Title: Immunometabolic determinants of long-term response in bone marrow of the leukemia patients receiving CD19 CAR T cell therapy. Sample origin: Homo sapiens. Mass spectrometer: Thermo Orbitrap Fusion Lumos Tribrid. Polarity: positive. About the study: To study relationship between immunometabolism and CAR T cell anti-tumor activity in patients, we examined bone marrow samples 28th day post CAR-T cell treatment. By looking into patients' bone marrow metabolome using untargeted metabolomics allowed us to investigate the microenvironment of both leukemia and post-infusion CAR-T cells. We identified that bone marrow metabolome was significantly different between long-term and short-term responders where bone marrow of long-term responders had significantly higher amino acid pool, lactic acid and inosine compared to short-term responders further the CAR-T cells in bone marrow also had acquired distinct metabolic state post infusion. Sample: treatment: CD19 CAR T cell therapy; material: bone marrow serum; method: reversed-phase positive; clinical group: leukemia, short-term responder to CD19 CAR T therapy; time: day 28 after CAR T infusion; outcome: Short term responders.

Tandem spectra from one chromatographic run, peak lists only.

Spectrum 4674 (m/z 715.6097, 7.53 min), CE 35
715.608: 100%, 714.049: 4%, 713.719: 3%, 713.608: 4%, 712.275: 3%, 215.102: 3%, 187.107: 19%, 178.290: 8%, 129.102: 5%, 120.080: 4%

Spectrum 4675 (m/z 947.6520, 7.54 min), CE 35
947.654: 100%, 945.789: 42%, 945.649: 50%, 945.363: 56%, 933.787: 52%, 933.644: 53%, 933.499: 52%, 933.359: 49%, 933.075: 37%, 129.102: 66%

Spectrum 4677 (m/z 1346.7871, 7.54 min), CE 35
1346.786: 100%, 1305.488: 26%, 1305.346: 33%, 1305.202: 40%, 1305.056: 30%, 1281.908: 26%, 1097.594: 29%, 274.092: 64%, 204.087: 27%, 186.076: 26%

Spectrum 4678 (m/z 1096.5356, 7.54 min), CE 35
1096.534: 100%, 1085.657: 8%, 1085.531: 10%, 1085.406: 7%, 1085.279: 12%, 1085.153: 11%, 1085.027: 8%, 217.081: 11%, 189.087: 7%, 161.092: 8%

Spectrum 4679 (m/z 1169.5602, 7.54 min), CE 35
1169.558: 38%, 1133.172: 26%, 1113.291: 25%, 1113.166: 27%, 1113.041: 31%, 1112.915: 37%, 1026.556: 39%, 292.103: 35%, 274.092: 100%, 204.086: 40%

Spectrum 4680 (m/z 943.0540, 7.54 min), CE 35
292.103: 32%, 274.092: 100%, 217.081: 19%, 204.086: 48%, 186.076: 31%, 178.288: 23%, 161.092: 26%, 144.065: 14%, 138.054: 14%, 126.055: 21%

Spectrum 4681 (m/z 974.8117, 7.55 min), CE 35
974.813: 100%, 965.032: 23%, 964.920: 18%, 964.808: 26%, 964.696: 11%, 964.583: 11%, 838.444: 12%, 217.082: 22%, 189.087: 16%, 161.092: 18%

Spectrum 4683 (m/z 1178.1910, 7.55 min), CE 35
1142.178: 27%, 1121.924: 35%, 1121.796: 48%, 1097.596: 33%, 292.103: 33%, 274.092: 100%, 204.086: 42%, 186.076: 32%, 178.287: 33%, 126.055: 25%

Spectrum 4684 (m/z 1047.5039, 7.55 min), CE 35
997.485: 21%, 997.261: 23%, 292.102: 37%, 274.091: 100%, 217.081: 22%, 204.086: 47%, 186.076: 32%, 178.288: 26%, 161.092: 18%, 126.054: 22%

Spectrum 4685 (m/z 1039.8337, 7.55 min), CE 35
1027.559: 16%, 1026.555: 31%, 989.591: 14%, 292.102: 38%, 274.092: 100%, 217.081: 24%, 204.086: 42%, 189.087: 16%, 186.076: 29%, 126.055: 20%

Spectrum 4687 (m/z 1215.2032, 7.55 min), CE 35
1215.203: 30%, 1178.817: 20%, 1178.690: 21%, 1178.567: 19%, 1097.595: 17%, 292.103: 33%, 274.092: 100%, 204.087: 24%, 186.076: 17%, 126.055: 16%

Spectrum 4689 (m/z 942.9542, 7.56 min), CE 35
292.103: 28%, 274.092: 100%, 217.082: 16%, 204.086: 45%, 189.087: 15%, 186.076: 27%, 178.288: 43%, 161.092: 21%, 138.055: 14%, 126.055: 20%

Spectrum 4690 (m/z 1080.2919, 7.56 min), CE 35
292.103: 32%, 275.095: 12%, 274.092: 100%, 217.082: 13%, 204.086: 24%, 197.044: 11%, 186.076: 13%, 178.288: 15%, 167.033: 13%, 126.054: 15%

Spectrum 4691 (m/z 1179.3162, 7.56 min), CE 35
1142.422: 21%, 1122.296: 28%, 1122.171: 37%, 1122.043: 28%, 1097.589: 25%, 292.103: 34%, 274.092: 98%, 204.086: 44%, 186.076: 28%, 178.290: 100%

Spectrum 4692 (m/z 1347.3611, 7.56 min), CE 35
1347.360: 68%, 1305.491: 50%, 1305.345: 49%, 1305.202: 37%, 1098.598: 36%, 1097.596: 46%, 292.103: 34%, 274.092: 100%, 204.086: 49%, 186.076: 48%

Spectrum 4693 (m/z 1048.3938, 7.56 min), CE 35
292.103: 26%, 274.091: 100%, 217.081: 25%, 204.086: 49%, 186.076: 38%, 149.625: 25%, 149.615: 38%, 149.604: 29%, 144.065: 23%, 126.055: 25%

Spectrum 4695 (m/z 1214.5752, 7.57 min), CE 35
1178.691: 17%, 1178.566: 18%, 1142.055: 14%, 1097.596: 19%, 292.103: 32%, 274.092: 100%, 204.086: 22%, 186.076: 16%, 178.286: 25%, 126.055: 15%

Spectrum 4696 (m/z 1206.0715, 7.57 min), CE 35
1206.073: 36%, 1169.938: 26%, 1169.811: 26%, 1169.685: 26%, 1169.436: 20%, 1026.559: 26%, 292.103: 30%, 274.092: 100%, 204.086: 20%, 186.076: 18%

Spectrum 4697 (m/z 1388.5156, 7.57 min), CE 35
1388.518: 88%, 1347.077: 44%, 1346.932: 81%, 1346.786: 58%, 1346.642: 60%, 1346.497: 42%, 1097.595: 41%, 292.103: 32%, 274.092: 100%, 204.086: 32%

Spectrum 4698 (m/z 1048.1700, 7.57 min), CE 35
997.593: 24%, 997.372: 22%, 997.152: 23%, 292.102: 30%, 274.091: 100%, 217.081: 20%, 204.086: 64%, 186.076: 37%, 178.286: 80%, 126.055: 20%

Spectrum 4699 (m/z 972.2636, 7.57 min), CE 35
292.103: 31%, 275.095: 12%, 274.092: 100%, 217.082: 12%, 204.086: 24%, 186.076: 13%, 161.092: 16%, 149.625: 11%, 149.615: 15%, 126.055: 13%

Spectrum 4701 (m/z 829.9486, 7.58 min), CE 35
829.945: 100%, 827.945: 5%, 827.692: 5%, 827.568: 7%, 827.443: 4%, 817.190: 8%, 817.063: 5%, 816.938: 5%, 178.287: 7%, 129.102: 7%

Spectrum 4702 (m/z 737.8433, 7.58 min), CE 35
737.842: 100%, 736.063: 5%, 735.952: 4%, 735.839: 5%, 735.730: 4%, 735.618: 9%, 726.616: 7%, 726.392: 11%, 726.281: 6%, 129.102: 5%

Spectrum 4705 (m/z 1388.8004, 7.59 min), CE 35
1388.807: 69%, 1347.220: 37%, 1347.077: 60%, 1346.932: 58%, 1346.790: 63%, 1346.641: 51%, 1097.596: 35%, 292.103: 31%, 274.092: 100%, 204.086: 32%

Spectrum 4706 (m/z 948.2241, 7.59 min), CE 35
948.222: 100%, 945.797: 8%, 945.506: 6%, 945.363: 4%, 941.931: 5%, 933.930: 7%, 933.644: 8%, 933.501: 7%, 178.286: 8%, 129.102: 8%

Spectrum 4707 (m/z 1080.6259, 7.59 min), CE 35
292.102: 27%, 274.091: 100%, 217.082: 13%, 204.086: 23%, 186.076: 15%, 149.625: 23%, 149.615: 34%, 149.605: 24%, 149.595: 13%, 126.054: 14%

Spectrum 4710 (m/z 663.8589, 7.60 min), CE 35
663.857: 100%, 662.356: 10%, 662.257: 8%, 662.161: 4%, 662.056: 5%, 654.153: 7%, 654.055: 7%, 653.952: 5%, 653.754: 5%, 178.288: 12%

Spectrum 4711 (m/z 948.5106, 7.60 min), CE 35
948.509: 100%, 945.937: 9%, 945.795: 7%, 945.505: 8%, 933.929: 8%, 933.787: 10%, 933.644: 12%, 933.502: 12%, 933.216: 7%, 129.102: 15%

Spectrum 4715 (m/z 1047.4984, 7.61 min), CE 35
1047.501: 19%, 997.372: 22%, 366.138: 14%, 292.103: 31%, 274.091: 100%, 217.081: 20%, 204.086: 38%, 186.076: 34%, 138.055: 18%, 126.054: 19%

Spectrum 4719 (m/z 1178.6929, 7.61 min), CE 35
1142.178: 30%, 1122.301: 27%, 1122.051: 27%, 1121.922: 34%, 1121.795: 25%, 1097.595: 33%, 292.103: 37%, 274.092: 100%, 204.086: 36%, 186.076: 31%

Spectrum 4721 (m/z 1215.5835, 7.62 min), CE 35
1178.818: 29%, 1178.690: 18%, 1178.564: 29%, 1158.308: 14%, 292.103: 36%, 275.095: 14%, 274.092: 100%, 204.086: 25%, 186.076: 16%, 126.055: 20%

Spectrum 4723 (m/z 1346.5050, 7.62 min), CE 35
1346.496: 43%, 1305.346: 45%, 1305.201: 58%, 1282.198: 35%, 1282.053: 38%, 1097.593: 45%, 292.103: 38%, 274.092: 100%, 204.086: 45%, 186.076: 42%

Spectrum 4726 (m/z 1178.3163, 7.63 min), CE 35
1178.312: 31%, 1142.051: 24%, 1121.922: 30%, 1121.794: 41%, 1097.595: 26%, 292.103: 36%, 274.092: 100%, 204.086: 32%, 186.076: 28%, 178.289: 30%

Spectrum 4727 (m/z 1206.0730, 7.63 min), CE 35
1206.068: 23%, 1169.806: 21%, 1169.686: 19%, 1026.557: 21%, 292.103: 33%, 274.092: 100%, 204.086: 30%, 186.076: 18%, 178.291: 30%, 138.055: 17%

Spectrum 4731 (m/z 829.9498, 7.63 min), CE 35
829.945: 100%, 827.945: 5%, 827.697: 6%, 827.569: 7%, 827.443: 5%, 817.315: 6%, 817.190: 4%, 817.065: 6%, 816.942: 6%, 129.102: 6%

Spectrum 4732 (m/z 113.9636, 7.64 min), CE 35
100.024: 4%, 82.013: 9%, 80.034: 22%, 71.029: 100%, 62.024: 7%, 58.998: 8%, 44.049: 5%, 42.034: 16%, 41.038: 4%, 40.987: 9%

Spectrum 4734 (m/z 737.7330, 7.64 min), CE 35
737.730: 100%, 736.063: 4%, 735.952: 4%, 735.842: 5%, 735.732: 6%, 726.727: 4%, 726.615: 5%, 726.502: 4%, 726.392: 4%, 129.102: 4%

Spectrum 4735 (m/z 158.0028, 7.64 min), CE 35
125.002: 24%, 116.962: 7%, 106.992: 51%, 97.008: 94%, 78.997: 100%, 75.935: 16%, 75.026: 5%, 74.937: 6%, 67.054: 6%, 60.986: 17%

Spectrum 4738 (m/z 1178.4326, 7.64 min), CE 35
1178.442: 36%, 1142.180: 32%, 1122.047: 28%, 1121.923: 48%, 1121.797: 35%, 1121.670: 27%, 1097.594: 29%, 292.103: 34%, 274.092: 100%, 204.086: 42%

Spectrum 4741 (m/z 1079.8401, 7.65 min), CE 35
1073.478: 18%, 292.102: 32%, 274.091: 100%, 204.086: 34%, 149.628: 25%, 149.618: 41%, 149.607: 38%, 149.598: 21%, 138.054: 22%, 126.054: 19%

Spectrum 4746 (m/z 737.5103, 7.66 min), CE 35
737.508: 100%, 735.951: 6%, 735.730: 7%, 735.615: 8%, 726.614: 5%, 726.503: 9%, 726.391: 7%, 726.168: 5%, 149.615: 6%, 129.102: 5%

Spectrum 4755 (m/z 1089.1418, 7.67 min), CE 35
878.653: 43%, 586.113: 45%, 517.073: 41%, 138.055: 84%, 129.102: 63%, 126.055: 45%, 120.081: 76%, 110.071: 100%, 86.096: 58%, 84.044: 65%

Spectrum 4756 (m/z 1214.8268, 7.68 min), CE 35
1214.826: 40%, 1178.815: 27%, 1178.693: 27%, 1178.565: 37%, 1178.440: 19%, 1178.314: 20%, 1097.595: 21%, 292.103: 30%, 274.092: 100%, 204.086: 29%

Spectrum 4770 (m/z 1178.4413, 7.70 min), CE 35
1178.437: 30%, 1141.925: 29%, 1122.168: 39%, 1121.791: 43%, 1097.592: 32%, 292.103: 39%, 274.091: 100%, 204.086: 43%, 186.076: 32%, 138.055: 30%

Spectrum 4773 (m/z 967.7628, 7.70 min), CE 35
967.756: 48%, 965.757: 47%, 965.631: 43%, 965.506: 38%, 416.214: 100%, 248.123: 42%, 185.164: 61%, 147.076: 37%, 136.075: 42%, 120.080: 48%

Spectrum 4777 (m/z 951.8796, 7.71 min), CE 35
949.997: 39%, 949.750: 49%, 949.625: 29%, 949.495: 37%, 949.370: 37%, 288.155: 100%, 185.164: 69%, 178.285: 51%, 136.075: 46%, 120.080: 52%

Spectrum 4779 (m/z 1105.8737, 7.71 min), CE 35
1105.872: 100%, 1103.720: 22%, 1103.574: 25%, 1101.572: 22%, 416.213: 45%, 149.622: 40%, 149.612: 51%, 149.602: 32%, 147.076: 24%, 120.080: 22%

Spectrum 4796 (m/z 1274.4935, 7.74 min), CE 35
1274.494: 100%, 874.487: 4%, 761.405: 7%, 575.305: 6%, 462.220: 9%, 358.173: 10%, 354.178: 5%, 230.114: 16%, 226.119: 7%, 129.102: 11%

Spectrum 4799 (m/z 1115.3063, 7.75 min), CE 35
1115.306: 100%, 1096.925: 21%, 874.487: 27%, 761.404: 28%, 575.304: 19%, 462.220: 28%, 230.114: 18%, 148.060: 23%, 129.102: 19%, 120.081: 16%

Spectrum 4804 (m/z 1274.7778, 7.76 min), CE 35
1274.778: 100%, 761.404: 6%, 575.304: 5%, 462.220: 8%, 358.172: 8%, 230.114: 13%, 226.119: 5%, 141.625: 5%, 141.609: 5%, 129.102: 9%

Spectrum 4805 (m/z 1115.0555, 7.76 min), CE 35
1115.057: 100%, 1097.176: 34%, 1097.051: 27%, 1096.801: 29%, 874.488: 40%, 761.404: 41%, 575.304: 29%, 462.220: 45%, 230.114: 29%, 148.060: 35%

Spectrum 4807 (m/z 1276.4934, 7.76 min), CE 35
1276.485: 97%, 1274.344: 11%, 1265.912: 16%, 1265.766: 8%, 1182.593: 10%, 1067.336: 9%, 358.170: 10%, 230.113: 15%, 178.286: 100%, 129.102: 12%

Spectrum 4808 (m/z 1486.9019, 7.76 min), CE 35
1486.904: 100%, 469.204: 5%, 462.220: 7%, 358.172: 8%, 354.177: 6%, 230.114: 14%, 226.119: 7%, 165.210: 6%, 165.192: 7%, 129.102: 9%

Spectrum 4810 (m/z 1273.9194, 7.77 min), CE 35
1273.915: 100%, 761.402: 17%, 575.302: 14%, 462.219: 20%, 358.171: 17%, 230.113: 29%, 226.118: 15%, 141.593: 17%, 141.577: 15%, 129.102: 22%

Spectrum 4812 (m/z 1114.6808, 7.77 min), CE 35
1113.053: 61%, 1097.048: 100%, 874.485: 76%, 761.402: 74%, 575.303: 64%, 462.219: 76%, 230.113: 57%, 178.290: 91%, 148.060: 72%, 129.102: 54%

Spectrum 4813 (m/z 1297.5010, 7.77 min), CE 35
1297.496: 100%, 1295.496: 7%, 1295.349: 7%, 1295.210: 6%, 1294.921: 6%, 761.403: 4%, 358.172: 5%, 230.113: 8%, 144.165: 4%, 129.102: 6%

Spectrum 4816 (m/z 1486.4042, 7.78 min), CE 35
1486.406: 100%, 462.220: 6%, 358.172: 7%, 354.177: 5%, 230.114: 14%, 226.119: 7%, 165.210: 5%, 165.191: 6%, 165.173: 6%, 129.102: 9%

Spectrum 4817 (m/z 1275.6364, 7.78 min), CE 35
1275.632: 43%, 1272.628: 46%, 1272.350: 30%, 1272.204: 28%, 1254.055: 49%, 1223.912: 27%, 230.113: 57%, 178.290: 100%, 141.673: 28%, 129.102: 56%

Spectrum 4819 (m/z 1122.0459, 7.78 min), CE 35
1122.044: 97%, 1120.165: 13%, 1116.669: 15%, 1116.544: 12%, 1116.159: 13%, 1115.716: 13%, 874.484: 16%, 462.219: 19%, 178.288: 100%, 129.102: 17%

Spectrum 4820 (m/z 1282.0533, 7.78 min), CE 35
1282.049: 100%, 1279.618: 8%, 1276.190: 11%, 1276.042: 8%, 1275.763: 9%, 1275.616: 9%, 1275.468: 9%, 230.113: 9%, 178.286: 24%, 129.102: 7%
